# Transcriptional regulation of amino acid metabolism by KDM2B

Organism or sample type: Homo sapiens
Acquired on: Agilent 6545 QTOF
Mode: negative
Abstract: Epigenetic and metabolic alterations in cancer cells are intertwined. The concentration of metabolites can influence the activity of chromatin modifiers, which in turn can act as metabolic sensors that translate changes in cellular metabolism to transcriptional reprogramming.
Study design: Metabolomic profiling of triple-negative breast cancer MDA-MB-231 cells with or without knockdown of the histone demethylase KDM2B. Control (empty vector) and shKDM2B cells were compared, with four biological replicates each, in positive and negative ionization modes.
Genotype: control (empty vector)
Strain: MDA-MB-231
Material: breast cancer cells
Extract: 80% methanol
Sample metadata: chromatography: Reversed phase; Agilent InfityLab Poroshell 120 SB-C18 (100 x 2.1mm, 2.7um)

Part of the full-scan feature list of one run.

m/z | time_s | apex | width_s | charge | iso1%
292.9424 | 92 | 9.2e4 | 4 | - | -
335.0003 | 92 | 7.0e4 | 4 | - | -
199.0370 | 92 | 7.0e4 | 4 | - | -
342.8688 | 92 | 6.8e4 | 4 | - | -
695.9754 | 92 | 5.9e4 | 3 | - | -
673.9920 | 92 | 4.9e4 | 4 | - | -
300.8841 | 92 | 4.0e4 | 4 | - | -
205.8391 | 92 | 4.0e4 | 8 | - | -
402.8717 | 92 | 3.6e4 | 3 | - | -
213.0012 | 93 | 1.9e5 | 4 | - | -
313.0173 | 93 | 9.6e4 | 4 | - | -
210.0433 | 93 | 6.8e4 | 4 | - | -
586.0600 | 93 | 5.6e4 | 6 | - | -
118.9293 | 93 | 4.3e4 | 10 | - | -
281.0544 | 93 | 3.8e4 | 7 | - | -
302.9712 | 93 | 3.8e4 | 4 | - | -
210.9827 | 93 | 3.6e4 | 8 | - | -
514.0585 | 93 | 3.3e5 | 4 | 1 | 20
523.9726 | 93 | 2.2e5 | 4 | - | -
521.9278 | 93 | 1.8e5 | 3 | - | -
875.0340 | 93 | 1.6e5 | 4 | 1 | 17
243.0616 | 93 | 1.4e5 | 4 | - | -
217.1187 | 93 | 1.4e5 | 4 | - | -
536.0421 | 93 | 1.3e5 | 4 | - | -
419.9884 | 93 | 1.2e5 | 3 | - | -
579.8887 | 93 | 8.9e4 | 4 | - | -
610.0564 | 93 | 7.9e4 | 4 | - | -
299.0374 | 93 | 7.7e4 | 5 | - | -
430.0179 | 93 | 7.1e4 | 3 | - | -
329.9847 | 93 | 6.9e4 | 4 | - | -
525.9708 | 93 | 6.6e4 | 4 | - | -
477.9474 | 93 | 5.5e4 | 4 | - | -
646.0349 | 93 | 5.3e4 | 5 | - | -
594.0004 | 93 | 4.4e4 | 3 | - | -
439.0956 | 93 | 4.2e4 | 4 | - | -
789.0810 | 93 | 3.7e4 | 4 | - | -
382.0322 | 94 | 3.5e5 | 4 | 1 | 11
472.0010 | 94 | 3.4e5 | 4 | 1 | 19
773.0586 | 94 | 1.9e5 | 3 | - | -
519.9315 | 94 | 1.8e5 | 4 | - | -
683.1503 | 94 | 1.4e5 | 3 | - | -
853.0525 | 94 | 1.3e5 | 4 | 1 | 20
897.0134 | 94 | 1.1e5 | 4 | 1 | 24
539.9901 | 94 | 1.1e5 | 4 | - | -
581.9324 | 94 | 8.9e4 | 4 | - | -
577.8903 | 94 | 8.4e4 | 4 | - | -
529.9580 | 94 | 8.3e4 | 4 | - | -
501.9912 | 94 | 8.0e4 | 3 | - | -
775.0563 | 94 | 7.2e4 | 3 | - | -
392.0612 | 94 | 6.6e4 | 4 | - | -
583.9296 | 94 | 6.2e4 | 3 | - | -
783.0898 | 94 | 5.7e4 | 3 | - | -
791.0964 | 94 | 5.3e4 | 4 | - | -
88.0025 | 94 | 5.2e4 | 16 | - | -
531.9581 | 94 | 5.1e4 | 3 | - | -
309.0399 | 94 | 5.0e4 | 5 | - | -
421.9856 | 94 | 4.2e4 | 3 | - | -
795.0682 | 94 | 4.1e4 | 3 | - | -
534.0031 | 94 | 4.1e4 | 4 | - | -
497.9509 | 94 | 4.0e4 | 4 | - | -
750.0591 | 94 | 3.9e4 | 3 | - | -
918.9971 | 94 | 3.6e4 | 4 | - | -
605.9126 | 94 | 3.6e4 | 8 | - | -
336.0876 | 95 | 2.8e5 | 4 | - | -
170.9433 | 95 | 2.2e5 | 9 | - | -
394.0455 | 95 | 1.7e5 | 4 | - | -
460.0483 | 95 | 1.1e5 | 2 | - | -
705.1332 | 95 | 8.5e4 | 3 | - | -
434.0647 | 95 | 8.1e4 | 5 | - | -
142.0497 | 95 | 6.5e4 | 9 | - | -
576.9102 | 95 | 5.1e4 | 9 | - | -
563.9917 | 95 | 4.7e4 | 3 | - | -
452.0827 | 95 | 4.3e4 | 4 | - | -
668.0160 | 95 | 4.2e4 | 4 | - | -
86.0227 | 95 | 3.8e4 | 7 | - | -
248.0394 | 96 | 3.1e5 | 4 | - | -
180.9721 | 96 | 2.9e5 | 9 | - | -
173.0054 | 96 | 1.5e5 | 4 | - | -
137.0343 | 96 | 1.2e5 | 3 | - | -
189.0203 | 96 | 9.7e4 | 6 | - | -
245.0305 | 96 | 7.9e4 | 3 | - | -
129.0544 | 96 | 7.3e4 | 19 | - | -
170.0228 | 96 | 7.2e4 | 4 | - | -
244.9231 | 96 | 4.6e4 | 4 | - | -
372.0632 | 96 | 4.0e4 | 4 | - | -
410.0276 | 96 | 3.0e5 | 3 | - | -
166.0497 | 96 | 1.1e5 | 3 | - | -
604.9058 | 96 | 1.1e5 | 7 | - | -
228.0638 | 96 | 8.5e4 | 17 | - | -
178.9996 | 96 | 6.3e4 | 5 | - | -
594.8776 | 96 | 6.1e4 | 13 | - | -
219.0092 | 96 | 5.9e4 | 3 | - | -
709.1151 | 96 | 5.6e4 | 2 | - | -
388.0135 | 97 | 3.5e5 | 2 | - | -
675.1221 | 97 | 3.2e5 | 2 | - | -
835.0566 | 97 | 2.4e5 | 3 | - | -
680.1126 | 97 | 1.1e5 | 2 | - | -
665.1525 | 97 | 8.3e4 | 3 | - | -
275.0887 | 97 | 5.3e4 | 4 | - | -
964.2090 | 98 | 2.9e5 | 2 | - | -
733.1192 | 98 | 2.7e5 | 4 | - | -
360.0478 | 98 | 2.6e5 | 3 | - | -
206.0661 | 98 | 2.4e5 | 3 | - | -
325.0708 | 98 | 1.7e5 | 4 | - | -
392.0344 | 98 | 1.3e5 | 7 | - | -
710.0796 | 98 | 1.2e5 | 7 | - | -
877.6478 | 98 | 1.1e5 | 4 | - | -
931.2360 | 98 | 3.6e5 | 3 | 2 | 61
390.0384 | 98 | 2.6e5 | 6 | - | -
651.1159 | 98 | 1.4e5 | 6 | - | -
867.1590 | 98 | 1.3e5 | 3 | 2 | 81
942.7266 | 98 | 1.1e5 | 4 | - | -
260.0705 | 99 | 3.2e5 | 6 | - | -
667.1330 | 99 | 3.0e5 | 6 | 1 | 29
320.0551 | 99 | 3.0e5 | 6 | - | -
1084.7760 | 99 | 2.9e5 | 3 | 2 | 95
370.0556 | 99 | 2.0e5 | 5 | - | -
661.1466 | 99 | 1.4e5 | 3 | - | -
936.2378 | 99 | 1.4e5 | 3 | - | -
254.0775 | 99 | 1.4e5 | 6 | - | -
1109.2491 | 99 | 1.3e5 | 3 | - | -
321.0631 | 99 | 1.3e5 | 6 | - | -
627.1388 | 99 | 1.2e5 | 3 | 1 | 46
1020.2022 | 99 | 1.2e5 | 4 | - | -
677.1393 | 99 | 1.2e5 | 3 | - | -
1089.7828 | 99 | 1.1e5 | 3 | - | -
337.0822 | 99 | 9.7e4 | 4 | - | -
210.0874 | 99 | 9.0e4 | 4 | - | -
228.0982 | 99 | 8.0e4 | 5 | - | -
292.0610 | 99 | 6.1e4 | 4 | - | -
290.1002 | 99 | 5.9e4 | 3 | - | -
1020.7007 | 99 | 5.7e4 | 3 | - | -
1098.2523 | 100 | 3.6e5 | 3 | 2 | 90
336.0506 | 100 | 3.0e5 | 7 | - | -
538.1465 | 100 | 1.4e5 | 4 | - | -
713.1165 | 100 | 1.1e5 | 4 | 2 | 79
595.1506 | 100 | 1.1e5 | 6 | - | -
274.1043 | 100 | 9.7e4 | 5 | - | -
94.9935 | 100 | 9.5e4 | 4 | - | -
436.0441 | 100 | 7.9e4 | 3 | - | -
305.0870 | 100 | 1.9e5 | 6 | - | -
944.7164 | 100 | 1.8e5 | 3 | 2 | 76
662.6037 | 100 | 1.7e5 | 3 | - | -
692.1124 | 100 | 1.7e5 | 3 | - | -
1001.1731 | 100 | 1.5e5 | 3 | - | -
88.0389 | 100 | 1.1e5 | 4 | - | -
999.1971 | 100 | 1.1e5 | 3 | - | -
406.0486 | 100 | 1.0e5 | 6 | - | -
726.1175 | 100 | 8.2e4 | 3 | - | -
156.0290 | 100 | 6.2e4 | 5 | - | -
369.0715 | 100 | 4.7e4 | 7 | - | -
506.1553 | 101 | 2.9e5 | 3 | - | -
708.1074 | 101 | 1.9e5 | 4 | - | -
419.4453 | 101 | 1.7e5 | 4 | - | -
249.0550 | 101 | 1.3e5 | 5 | - | -
744.1280 | 101 | 1.2e5 | 5 | - | -
837.1497 | 101 | 9.4e4 | 3 | - | -
1109.7480 | 101 | 7.7e4 | 3 | - | -
124.9997 | 102 | 2.7e5 | 6 | - | -
278.1248 | 102 | 2.4e5 | 9 | - | -
752.1342 | 102 | 2.3e5 | 3 | - | -
730.0901 | 102 | 2.2e5 | 5 | 1 | 35
363.0980 | 102 | 1.9e5 | 3 | - | -
503.1076 | 102 | 1.6e5 | 4 | - | -
576.0303 | 102 | 1.2e5 | 6 | - | -
891.1306 | 102 | 1.1e5 | 3 | - | -
126.9968 | 102 | 9.4e4 | 5 | - | -
164.0375 | 102 | 9.2e4 | 3 | - | -
586.0592 | 102 | 7.7e4 | 5 | - | -
165.0394 | 102 | 7.2e4 | 3 | - | -
204.0326 | 102 | 5.8e4 | 6 | - | -
262.0563 | 102 | 5.2e4 | 3 | - | -
584.0461 | 102 | 2.5e5 | 3 | - | -
189.0204 | 102 | 2.2e5 | 18 | - | -
418.0907 | 102 | 2.2e5 | 5 | - | -
760.0767 | 102 | 1.4e5 | 5 | - | -
440.0720 | 102 | 1.3e5 | 4 | - | -
377.1135 | 102 | 1.0e5 | 3 | - | -
679.1045 | 102 | 8.7e4 | 2 | - | -
774.1137 | 102 | 8.0e4 | 3 | - | -
648.9317 | 102 | 6.7e4 | 7 | - | -
584.5473 | 102 | 6.5e4 | 4 | - | -
836.0584 | 102 | 4.3e4 | 3 | - | -
396.0453 | 103 | 2.6e5 | 5 | - | -
159.0458 | 103 | 2.4e5 | 4 | - | -
720.0597 | 103 | 2.1e5 | 3 | 1 | 25
172.0286 | 103 | 2.0e5 | 7 | - | -
410.1240 | 103 | 1.5e5 | 3 | - | -
190.0394 | 103 | 1.5e5 | 6 | - | -
114.0229 | 103 | 1.4e5 | 3 | - | -
388.0136 | 103 | 1.4e5 | 3 | - | -
448.0173 | 103 | 8.6e4 | 3 | - | -
221.0471 | 103 | 7.3e4 | 3 | - | -
180.9897 | 103 | 6.0e4 | 3 | - | -
639.9392 | 103 | 4.4e4 | 4 | - | -
208.9826 | 104 | 3.0e5 | 5 | - | -
244.0503 | 104 | 2.7e5 | 3 | - | -
269.0253 | 104 | 2.1e5 | 5 | - | -
476.0956 | 104 | 1.3e5 | 3 | - | -
313.0514 | 104 | 8.7e4 | 3 | - | -
253.0594 | 104 | 6.5e4 | 3 | - | -
184.9847 | 104 | 5.4e4 | 16 | - | -
197.0657 | 104 | 3.8e4 | 9 | - | -
285.0631 | 104 | 3.8e4 | 4 | - | -
498.1037 | 105 | 3.1e5 | 3 | 1 | 13
256.0939 | 105 | 1.9e5 | 4 | - | -
204.9876 | 105 | 1.7e5 | 3 | - | -
413.0804 | 105 | 8.8e4 | 4 | - | -
338.9886 | 105 | 8.7e4 | 17 | - | -
474.1042 | 105 | 6.8e4 | 3 | - | -
564.0479 | 105 | 6.3e4 | 4 | - | -
422.9983 | 105 | 4.1e4 | 4 | - | -
424.9770 | 105 | 3.8e4 | 9 | - | -
289.0371 | 105 | 3.6e5 | 4 | - | -
359.0480 | 105 | 1.8e5 | 4 | - | -
542.0673 | 105 | 1.6e5 | 4 | 1 | 26
361.0387 | 105 | 1.6e5 | 4 | - | -
854.1294 | 105 | 8.1e4 | 3 | - | -
346.1247 | 105 | 8.0e4 | 3 | - | -
884.0692 | 105 | 5.7e4 | 5 | - | -
431.0918 | 105 | 4.9e4 | 3 | - | -
166.0134 | 105 | 4.7e4 | 6 | - | -
287.9947 | 106 | 1.5e5 | 4 | - | -
408.0113 | 106 | 1.5e5 | 5 | - | -
203.0484 | 106 | 1.3e5 | 4 | - | -
224.9988 | 106 | 1.1e5 | 6 | - | -
719.9990 | 106 | 1.0e5 | 4 | - | -
325.0153 | 106 | 8.4e4 | 4 | - | -
286.9338 | 106 | 6.3e4 | 4 | - | -
390.9447 | 106 | 6.2e4 | 5 | - | -
381.0301 | 106 | 6.1e4 | 4 | - | -
603.9649 | 106 | 5.7e4 | 8 | - | -
628.0568 | 106 | 5.2e4 | 8 | - | -
421.0033 | 106 | 4.3e4 | 3 | - | -
463.9993 | 106 | 4.2e4 | 10 | - | -
277.0373 | 106 | 3.9e4 | 6 | - | -
532.4440 | 106 | 3.7e4 | 8 | - | -
427.0101 | 107 | 3.3e5 | 4 | 1 | 17
213.0009 | 107 | 3.1e5 | 6 | - | -
216.0191 | 107 | 2.3e5 | 6 | - | -
275.0220 | 107 | 1.5e5 | 4 | - | -
368.9630 | 107 | 1.3e5 | 5 | - | -
332.9608 | 107 | 1.2e5 | 6 | - | -
291.0530 | 107 | 1.1e5 | 4 | - | -
293.0317 | 107 | 1.1e5 | 4 | - | -
448.9925 | 107 | 1.0e5 | 4 | - | -
306.9364 | 107 | 7.9e4 | 4 | - | -
328.9187 | 107 | 7.2e4 | 5 | - | -
289.9364 | 107 | 7.0e4 | 5 | - | -
503.9594 | 107 | 6.8e4 | 10 | - | -
264.9518 | 107 | 5.4e4 | 5 | - | -
348.9762 | 107 | 5.2e4 | 4 | - | -
619.0372 | 107 | 4.8e4 | 3 | - | -
524.9879 | 107 | 4.4e4 | 3 | - | -
279.9079 | 107 | 3.9e4 | 5 | - | -
296.9625 | 107 | 3.6e4 | 6 | - | -
364.0821 | 107 | 1.7e5 | 4 | 1 | 14
261.0230 | 107 | 1.2e5 | 4 | - | -
113.9875 | 107 | 8.9e4 | 9 | - | -
85.0280 | 107 | 7.1e4 | 4 | - | -
585.9290 | 107 | 6.4e4 | 8 | - | -
263.0216 | 107 | 6.2e4 | 3 | - | -
625.9473 | 107 | 5.9e4 | 7 | - | -
308.9341 | 107 | 4.9e4 | 5 | - | -
380.1129 | 107 | 4.4e4 | 5 | - | -
605.9127 | 107 | 4.4e4 | 11 | - | -
549.9520 | 107 | 4.2e4 | 11 | - | -
142.9950 | 108 | 3.0e5 | 10 | - | -
342.0761 | 108 | 1.0e5 | 4 | - | -
198.9169 | 108 | 8.7e4 | 9 | - | -
528.9741 | 108 | 7.5e4 | 16 | - | -
347.1093 | 108 | 6.0e4 | 8 | - | -
228.0637 | 108 | 5.3e4 | 10 | - | -
504.9427 | 108 | 3.7e4 | 15 | - | -
164.9560 | 109 | 2.6e5 | 9 | - | -
243.0617 | 109 | 1.8e5 | 5 | - | -
529.1235 | 109 | 1.5e5 | 4 | 1 | 20
434.1345 | 109 | 1.2e5 | 4 | 1 | 22
180.9721 | 109 | 1.0e5 | 8 | - | -
295.0700 | 109 | 8.1e4 | 6 | - | -
99.0071 | 109 | 7.2e4 | 7 | - | -
234.8942 | 109 | 5.5e4 | 9 | - | -
232.9437 | 109 | 5.1e4 | 6 | - | -
170.9432 | 109 | 4.6e4 | 7 | - | -
152.8824 | 109 | 4.3e4 | 6 | - | -
238.9312 | 109 | 3.9e4 | 5 | - | -
302.0993 | 109 | 3.0e5 | 5 | - | -
289.0673 | 109 | 2.1e5 | 4 | - | -
231.0982 | 109 | 5.8e4 | 4 | - | -
682.1398 | 109 | 4.1e4 | 4 | - | -
204.0422 | 110 | 2.7e5 | 4 | - | -
150.0549 | 110 | 1.4e5 | 4 | - | -
604.9052 | 110 | 1.1e5 | 11 | - | -
660.1558 | 110 | 5.9e4 | 5 | - | -
403.9985 | 110 | 5.8e4 | 9 | - | -
594.8775 | 110 | 4.5e4 | 13 | - | -
150.8855 | 110 | 4.5e4 | 8 | - | -
122.0234 | 110 | 4.4e4 | 20 | - | -
215.0317 | 110 | 3.9e4 | 8 | - | -
258.0980 | 110 | 3.6e4 | 3 | - | -
548.0693 | 111 | 1.5e5 | 4 | 1 | 14
558.0984 | 111 | 1.0e5 | 5 | - | -
160.8407 | 111 | 8.3e4 | 9 | - | -
213.8885 | 111 | 6.8e4 | 6 | - | -
232.0819 | 111 | 3.9e4 | 5 | - | -
231.9312 | 111 | 3.7e4 | 5 | - | -
526.0890 | 112 | 2.8e5 | 4 | 1 | 18
566.1072 | 112 | 2.0e5 | 5 | 1 | 16
162.8379 | 112 | 8.7e4 | 10 | - | -
588.0886 | 112 | 7.8e4 | 3 | - | -
131.0336 | 112 | 7.6e4 | 25 | - | -
576.9102 | 112 | 6.3e4 | 22 | - | -
937.2680 | 112 | 5.4e4 | 4 | 1 | 47
154.0609 | 112 | 5.1e4 | 4 | - | -
513.5144 | 112 | 4.8e4 | 4 | - | -
215.8858 | 112 | 4.5e4 | 6 | - | -
203.0340 | 112 | 4.1e4 | 8 | - | -
202.0375 | 112 | 3.6e4 | 5 | - | -
500.1184 | 112 | 2.3e5 | 7 | 1 | 25
358.0756 | 112 | 1.4e5 | 4 | 1 | 19
348.0467 | 112 | 1.3e5 | 5 | - | -
755.0757 | 112 | 9.1e4 | 11 | 1 | 37
504.1073 | 112 | 8.4e4 | 4 | - | -
326.0645 | 112 | 5.4e4 | 6 | - | -
350.0437 | 112 | 4.8e4 | 6 | - | -
310.0962 | 113 | 1.8e5 | 5 | - | -
680.1121 | 113 | 5.0e4 | 3 | - | -
558.8996 | 113 | 4.0e4 | 10 | - | -
240.0483 | 114 | 1.4e5 | 9 | - | -
288.1200 | 114 | 1.0e5 | 4 | - | -
438.1191 | 114 | 4.5e4 | 4 | - | -
619.1544 | 114 | 1.3e5 | 3 | - | -
197.0248 | 114 | 1.3e5 | 8 | - | -
200.0556 | 114 | 1.3e5 | 7 | - | -
100.0072 | 114 | 1.0e5 | 15 | - | -
211.9956 | 114 | 8.9e4 | 8 | - | -
460.0440 | 114 | 8.9e4 | 9 | - | -
144.0337 | 114 | 7.9e4 | 16 | - | -
388.0657 | 114 | 7.3e4 | 7 | - | -
678.9955 | 114 | 5.5e4 | 6 | - | -
421.1030 | 114 | 5.3e4 | 4 | - | -
641.1360 | 114 | 5.2e4 | 3 | - | -
891.2241 | 114 | 4.7e4 | 4 | - | -
244.1299 | 114 | 3.6e4 | 3 | - | -
337.0187 | 115 | 2.0e5 | 7 | - | -
441.1125 | 115 | 1.8e5 | 4 | - | -
466.0512 | 115 | 1.4e5 | 9 | - | -
84.9496 | 115 | 1.2e5 | 4 | - | -
204.0326 | 115 | 1.2e5 | 5 | - | -
242.0279 | 115 | 1.0e5 | 7 | - | -
186.9964 | 115 | 1.0e5 | 6 | - | -
657.0139 | 115 | 9.6e4 | 7 | - | -
213.0122 | 115 | 8.5e4 | 5 | - | -
218.0663 | 115 | 7.1e4 | 5 | - | -
112.0389 | 115 | 6.6e4 | 14 | - | -
272.9577 | 115 | 5.2e4 | 6 | - | -
488.0435 | 115 | 5.0e4 | 5 | - | -
330.0613 | 115 | 4.8e4 | 4 | - | -
295.0336 | 116 | 3.1e5 | 5 | 1 | 15
176.0362 | 116 | 2.6e5 | 19 | - | -
126.0186 | 116 | 2.3e5 | 4 | - | -
231.0301 | 116 | 1.8e5 | 5 | - | -
687.9430 | 116 | 1.4e5 | 5 | 1 | 26
158.0447 | 116 | 1.3e5 | 3 | - | -
207.0308 | 116 | 1.3e5 | 3 | - | -
245.0778 | 116 | 1.1e5 | 11 | - | -
581.1093 | 116 | 1.1e5 | 4 | - | -
98.9476 | 116 | 1.0e5 | 11 | - | -
419.1305 | 116 | 9.7e4 | 4 | - | -
522.9871 | 116 | 9.0e4 | 47 | - | -
111.0186 | 116 | 8.9e4 | 3 | - | -
163.0044 | 116 | 8.8e4 | 9 | - | -
399.0185 | 116 | 8.2e4 | 4 | - | -
425.0863 | 116 | 6.2e4 | 9 | - | -
439.0320 | 116 | 5.3e4 | 3 | - | -
124.0061 | 116 | 4.9e4 | 19 | - | -
311.1011 | 116 | 4.5e4 | 3 | - | -
407.1241 | 116 | 4.4e4 | 5 | - | -
381.9430 | 116 | 3.6e4 | 7 | - | -
201.9668 | 116 | 8.6e4 | 6 | - | -
190.0008 | 116 | 8.4e4 | 12 | - | -
377.0365 | 116 | 8.1e4 | 6 | - | -
440.0395 | 116 | 7.6e4 | 4 | - | -
357.0024 | 116 | 7.2e4 | 5 | - | -
205.0516 | 116 | 6.5e4 | 18 | - | -
268.9632 | 116 | 5.3e4 | 5 | - | -
341.0299 | 116 | 5.2e4 | 5 | - | -
193.8146 | 116 | 5.1e4 | 6 | - | -
82.0282 | 116 | 4.8e4 | 5 | - | -
617.0754 | 116 | 4.1e4 | 6 | - | -
238.0383 | 116 | 4.0e4 | 6 | - | -
137.0342 | 117 | 2.6e5 | 4 | - | -
347.0473 | 117 | 1.8e5 | 5 | - | -
554.1245 | 117 | 1.5e5 | 5 | 1 | 29
201.8009 | 117 | 1.3e5 | 5 | - | -
327.9598 | 117 | 1.2e5 | 4 | - | -
435.1186 | 117 | 8.1e4 | 3 | - | -
94.9935 | 117 | 7.5e4 | 3 | - | -
234.0597 | 117 | 5.6e4 | 5 | - | -
102.0182 | 117 | 5.3e4 | 18 | - | -
